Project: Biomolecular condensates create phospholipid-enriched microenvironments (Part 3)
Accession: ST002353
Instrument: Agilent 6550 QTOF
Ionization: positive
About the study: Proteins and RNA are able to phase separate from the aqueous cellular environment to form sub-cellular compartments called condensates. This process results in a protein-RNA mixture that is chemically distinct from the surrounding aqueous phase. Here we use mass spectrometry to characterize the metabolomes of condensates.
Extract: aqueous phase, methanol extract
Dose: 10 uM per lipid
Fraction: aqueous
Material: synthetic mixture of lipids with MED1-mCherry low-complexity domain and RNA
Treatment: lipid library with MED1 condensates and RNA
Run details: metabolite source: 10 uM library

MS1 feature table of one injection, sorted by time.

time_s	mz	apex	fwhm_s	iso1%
517	273.181	1.0e4	71	-
517	273.208	8.8e3	52	-
517	284.294	8.1e3	49	-
517	229.144	7.8e3	50	-
517	308.189	7.6e3	20	-
517	246.171	7.5e3	48	-
517	349.346	7.3e3	32	-
517	261.168	7.2e3	18	-
517	372.315	6.1e3	9	-
518	237.221	4.4e4	135	-
518	792.629	2.0e4	55	-
518	238.145	1.8e4	82	-
518	249.221	1.8e4	101	-
518	154.086	1.6e4	91	-
518	269.139	1.3e4	89	-
518	442.281	1.2e4	9	-
518	309.206	1.1e4	73	-
518	297.242	1.1e4	74	-
518	301.239	1.0e4	55	-
518	168.102	9.2e3	50	-
518	328.214	9.0e3	60	-
518	236.130	8.3e3	38	-
518	303.269	8.3e3	51	-
518	285.174	8.3e3	50	-
518	163.075	7.8e3	50	-
518	663.455	7.4e3	46	-
518	275.237	7.0e3	49	-
518	245.181	6.9e3	24	-
518	261.221	6.4e3	44	-
518	358.225	6.2e3	7	-
518	755.534	6.0e3	8	-
518	191.070	6.0e3	6	-
518	292.272	5.8e3	32	-
518	268.163	5.7e3	17	-
518	258.208	5.0e3	6	-
519	219.138	4.9e4	74	-
519	209.156	3.8e4	42	18
519	295.202	3.7e4	133	-
519	410.254	2.5e4	9	-
519	224.128	2.4e4	89	-
519	209.189	2.0e4	104	-
519	292.191	1.9e4	106	-
519	307.300	1.9e4	95	33
519	266.212	1.8e4	102	-
519	428.268	1.5e4	8	-
519	427.282	1.3e4	53	-
519	72.080	1.1e4	8	-
519	205.159	1.0e4	69	-
519	394.260	9.6e3	9	-
519	282.279	9.6e3	44	-
519	89.035	9.0e3	25	-
519	329.270	8.5e3	12	-
519	64.015	8.4e3	49	-
519	337.062	7.5e3	33	-
519	286.236	7.3e3	17	-
519	585.430	6.7e3	26	-
519	281.248	6.3e3	46	-
519	218.139	6.3e3	17	-
519	197.120	5.6e3	15	-
519	370.333	5.4e3	37	-
519	306.206	5.3e3	36	-
519	214.185	5.1e3	42	-
519	242.218	4.9e3	20	-
520	277.181	3.9e4	135	29
520	263.235	2.6e4	122	26
520	235.170	1.7e4	97	-
520	269.247	1.6e4	99	-
520	329.242	1.4e4	52	-
520	313.198	1.3e4	68	-
520	239.155	1.3e4	19	-
520	391.285	1.1e4	72	-
520	165.055	1.1e4	66	-
520	267.196	1.0e4	68	-
520	279.269	8.7e3	49	-
520	425.294	7.6e3	48	-
520	207.066	7.2e3	42	-
520	259.159	6.9e3	49	-
520	276.159	6.5e3	18	-
520	227.129	5.9e3	20	-
520	265.214	5.9e3	34	-
520	250.222	5.8e3	35	-
521	226.152	4.7e4	128	-
521	338.342	2.0e4	90	-
521	227.200	2.0e4	119	-
521	277.251	1.7e4	97	-
521	335.331	1.6e4	93	-
521	210.116	1.5e4	43	-
521	161.096	1.3e4	92	-
521	149.060	1.3e4	81	-
521	307.201	1.3e4	86	-
521	250.987	1.2e4	20	-
521	206.079	1.2e4	41	-
521	185.154	1.2e4	74	-
521	793.632	1.1e4	48	-
521	123.081	8.2e3	48	-
521	170.118	8.2e3	52	-
521	355.322	8.0e3	8	-
521	269.175	7.8e3	52	-
521	192.102	5.7e3	12	-
521	339.290	5.7e3	40	-
521	244.193	4.7e3	28	-
522	236.166	1.5e4	96	-
522	267.159	1.3e4	77	-
522	299.257	1.3e4	71	-
522	276.194	1.1e4	45	-
522	341.199	1.1e4	66	-
522	289.249	1.0e4	70	-
522	243.195	9.5e3	66	-
522	267.125	9.5e3	53	-
522	252.126	7.4e3	17	-
522	233.190	7.0e3	43	-
522	530.208	6.9e3	7	-
522	153.092	6.9e3	44	-
522	215.165	6.8e3	24	-
522	313.146	6.0e3	46	-
522	339.340	5.8e3	11	-
522	432.240	5.1e3	18	-
523	326.205	5.0e4	131	-
523	674.463	2.0e4	84	53
523	255.123	1.5e4	88	-
523	271.226	1.3e4	76	-
523	217.083	1.1e4	18	-
523	241.182	1.1e4	88	-
523	257.210	1.0e4	69	-
523	256.263	8.9e3	48	-
523	791.563	7.6e3	13	74
523	196.135	7.5e3	47	-
523	345.234	7.0e3	5	-
523	111.045	6.7e3	45	-
523	235.204	5.8e3	39	-
523	336.325	4.8e3	8	-
523	100.075	4.7e3	19	-
523	307.262	4.4e3	14	-
524	149.023	2.3e4	124	-
524	121.051	1.9e4	114	-
524	255.232	1.7e4	99	-
524	148.060	1.7e4	23	-
524	323.185	1.1e4	74	-
524	256.130	6.0e3	17	-
524	274.200	5.8e3	8	-
524	240.162	5.4e3	6	-
525	190.091	9.8e3	16	-
525	141.091	7.0e3	47	-
525	300.243	6.4e3	7	-
525	342.295	6.4e3	12	-
525	234.148	5.8e3	21	-
525	252.162	5.7e3	12	-
525	305.273	5.7e3	18	-
525	376.209	5.4e3	16	-
525	201.149	5.0e3	20	-
525	373.308	5.0e3	7	-
525	181.051	4.8e3	22	-
525	360.271	4.7e3	8	-
526	363.164	1.3e4	10	-
526	316.249	6.0e3	7	-
526	328.274	5.5e3	8	-
526	376.204	5.0e3	8	-
526	258.200	4.5e3	7	-
526	139.091	4.5e3	8	-
526	331.300	4.4e3	7	-
526	332.243	4.1e3	13	-
527	131.045	4.8e4	12	-
527	358.209	4.1e4	10	19
527	277.103	2.5e4	14	-
527	285.214	1.5e4	91	-
527	742.393	1.4e4	11	40
527	146.045	1.3e4	13	-
527	243.164	7.9e3	52	-
527	580.131	5.8e3	8	-
527	764.376	5.7e3	7	-
528	357.304	8.3e3	6	-
528	236.096	6.5e3	23	-
528	195.109	6.1e3	27	-
529	233.077	3.6e4	14	-
529	144.066	2.3e4	10	-
529	162.077	1.4e4	25	-
529	644.426	6.6e3	11	-
529	137.095	5.1e3	18	-
529	441.401	4.7e3	14	-
529	680.496	4.5e3	4	-
529	281.139	4.4e3	7	-
529	302.040	4.2e3	5	-
530	58.064	6.3e3	11	-
530	330.260	5.8e3	11	-
530	414.287	4.8e3	11	-
530	170.092	4.7e3	7	-
531	114.066	3.2e4	15	-
531	220.170	2.0e4	113	-
531	216.159	1.6e4	12	-
531	202.180	1.4e4	11	-
531	489.150	8.8e3	7	-
531	332.184	7.4e3	32	-
531	612.093	7.3e3	8	-
531	287.068	6.1e3	10	-
531	358.287	5.9e3	35	-
531	148.096	5.4e3	8	-
531	511.131	5.1e3	5	-
531	339.337	4.7e3	14	-
532	248.057	7.7e3	8	-
532	455.384	7.0e3	40	-
532	335.289	6.4e3	9	-
532	336.331	4.8e3	9	-
532	152.107	4.3e3	13	-
532	295.262	4.2e3	11	-
532	180.138	3.9e3	7	-
533	359.112	1.1e4	8	-
533	426.213	1.1e4	13	-
533	343.295	1.0e4	10	-
533	399.355	7.8e3	28	-
533	386.316	5.9e3	37	-
533	172.098	4.5e3	18	-
533	266.140	3.9e3	8	-
534	287.232	3.6e4	11	-
534	353.235	2.8e4	121	-
534	288.232	8.0e3	5	-
534	444.224	5.9e3	8	-
534	634.076	5.6e3	6	-
534	184.169	4.5e3	6	-
534	641.108	4.3e3	5	-
534	308.220	4.3e3	11	-
534	374.286	3.9e3	11	-
535	510.319	3.5e4	10	29
535	215.069	1.5e4	6	-
535	259.198	1.0e4	61	-
535	410.219	9.8e3	13	-
535	372.309	5.3e3	12	-
535	400.334	4.7e3	10	-
536	205.083	4.5e4	18	-
536	214.122	6.4e3	44	-
536	296.204	5.5e3	7	-
536	275.163	5.4e3	32	-
536	42.032	5.1e3	10	-
536	387.320	4.9e3	18	-
536	274.198	4.8e3	8	-
536	401.336	4.5e3	21	-
536	201.112	4.3e3	12	-
537	313.246	1.8e4	87	-
537	550.628	1.4e4	15	47
537	238.224	9.3e3	51	-
537	357.310	8.8e3	28	-
537	349.306	8.2e3	31	-
537	328.281	6.3e3	18	-
537	228.202	5.5e3	29	-
537	833.655	4.8e3	37	-
537	280.255	4.7e3	17	-
537	414.280	4.3e3	12	-
537	336.325	4.3e3	10	-
538	220.093	3.7e4	23	-
538	120.065	3.3e4	10	-
538	271.198	1.3e4	77	-
538	287.196	1.1e4	62	-
538	212.171	8.4e3	51	-
538	86.060	7.1e3	38	-
538	427.384	6.5e3	41	-
538	300.257	5.7e3	6	-
538	245.187	5.6e3	11	-
538	813.573	4.9e3	8	-
538	210.191	4.7e3	16	-
538	207.173	4.6e3	20	-
539	118.050	2.7e4	35	-
539	379.250	1.5e4	18	39
539	219.101	1.4e4	63	-
539	460.218	7.3e3	9	-
539	357.236	6.8e3	11	-
539	439.388	6.6e3	45	-
539	296.207	6.1e3	7	-
539	286.273	5.6e3	11	-
539	745.421	5.3e3	9	-
539	474.961	5.1e3	7	-
539	344.283	5.0e3	24	-
539	497.430	4.9e3	31	-
539	298.206	4.9e3	36	-
539	618.087	4.8e3	5	-
539	270.174	4.7e3	23	-
539	236.201	4.6e3	22	-
540	522.597	3.6e4	14	39
540	216.123	3.5e4	10	16
540	734.994	6.8e3	7	-
540	245.175	5.9e3	13	-
540	430.247	5.8e3	9	-
540	514.534	5.6e3	7	-
540	318.314	4.3e3	7	-
541	376.993	1.1e4	10	-
541	335.148	9.9e3	49	-
541	647.102	9.4e3	9	-
541	95.085	7.7e3	49	-
541	732.995	6.3e3	7	-
541	649.100	6.0e3	6	-
541	730.997	5.9e3	7	-
541	337.234	5.8e3	21	-
541	1065.017	5.5e3	5	-
541	1063.020	4.5e3	6	-
541	482.409	4.2e3	23	-
542	711.014	2.7e4	8	43
542	709.016	2.2e4	10	33
542	371.289	1.8e4	68	-
542	224.209	1.3e4	76	-
542	715.010	1.1e4	8	45
542	316.177	7.5e3	11	-
542	770.475	7.2e3	9	-
542	72.044	6.7e3	31	-
542	308.190	6.5e3	21	-
542	356.311	6.1e3	42	-
542	211.131	6.0e3	17	-
542	331.222	5.7e3	40	-
542	1067.015	5.7e3	5	-
542	384.338	5.2e3	24	-
542	390.989	5.2e3	5	-
542	380.989	4.5e3	6	-
542	368.096	4.4e3	11	-
542	471.378	4.4e3	20	-
542	375.364	3.9e3	9	-
543	494.566	3.7e4	15	36
543	383.328	1.5e4	40	-
543	194.115	1.1e4	26	-
543	284.204	8.1e3	41	-
543	314.258	6.7e3	12	-
543	316.252	5.9e3	12	-
543	378.990	5.9e3	7	-
543	470.187	5.1e3	6	-
543	169.123	4.8e3	30	-
543	304.299	4.4e3	12	-
544	315.228	1.6e4	46	-
544	474.268	1.5e4	79	-
544	178.107	1.2e4	10	-
544	339.229	1.1e4	69	-
544	462.362	1.1e4	51	-
544	364.099	1.0e4	8	-
544	257.183	9.9e3	32	-
544	407.190	9.0e3	8	-
544	374.363	8.9e3	12	-
544	215.166	7.4e3	22	-
544	245.178	7.2e3	7	-
544	264.239	6.7e3	20	-
544	443.262	5.0e3	6	-
544	339.339	4.8e3	17	-
544	242.179	4.7e3	15	-
544	179.143	4.7e3	19	-
544	469.433	4.1e3	11	-
544	192.102	3.9e3	9	-
545	235.058	1.9e4	15	-
545	119.039	1.2e4	22	-
545	385.339	9.1e3	46	-
545	264.196	8.9e3	22	-
545	232.155	6.4e3	20	-
545	253.044	6.3e3	6	-
545	1061.021	4.7e3	4	-
545	191.143	3.8e3	14	-
546	402.234	2.7e4	11	26
546	466.535	2.4e4	13	-
546	299.231	1.8e4	91	-
546	357.275	1.8e4	90	-
546	367.226	1.4e4	70	-
546	399.249	1.1e4	50	-
546	427.353	1.1e4	51	-
546	344.226	7.3e3	36	-
546	231.159	6.1e3	13	-
546	230.141	5.3e3	18	-
546	204.122	5.3e3	6	-
546	275.123	4.9e3	21	-
546	183.138	4.7e3	27	-
546	467.420	4.3e3	20	-
546	234.149	4.2e3	17	-
546	374.287	4.1e3	9	-
547	703.022	2.2e4	12	48
547	252.145	2.0e4	13	-
547	413.283	1.6e4	47	-
547	707.018	1.3e4	10	64
547	253.144	1.0e4	69	-
547	425.374	7.5e3	48	-
547	261.167	6.5e3	30	-
547	409.269	4.4e3	7	-
548	346.333	1.8e4	12	31
548	395.255	9.3e3	50	-
548	263.125	7.0e3	35	-
548	1053.028	5.2e3	7	-
548	290.283	5.0e3	21	-
549	467.538	8.5e3	11	-
549	587.550	7.0e3	12	-
549	251.128	6.1e3	9	-
549	1051.032	5.5e3	8	-
549	231.177	4.7e3	12	-
550	641.108	1.4e4	16	-
550	239.161	1.4e4	19	-
550	258.243	1.1e4	12	-
550	524.022	8.2e3	7	74
550	350.243	7.6e3	46	-
550	643.105	6.1e3	13	-
550	242.218	4.0e3	8	-
551	353.012	3.8e4	12	-
551	701.022	2.0e4	10	47
551	399.107	1.3e4	37	-
551	715.489	1.2e4	28	48
551	575.550	9.5e3	16	-
551	327.213	7.8e3	8	-
551	414.285	5.4e3	21	-
551	387.322	5.3e3	15	-
551	230.143	5.3e3	14	-
552	220.145	3.0e4	13	-
552	252.171	1.5e4	12	-
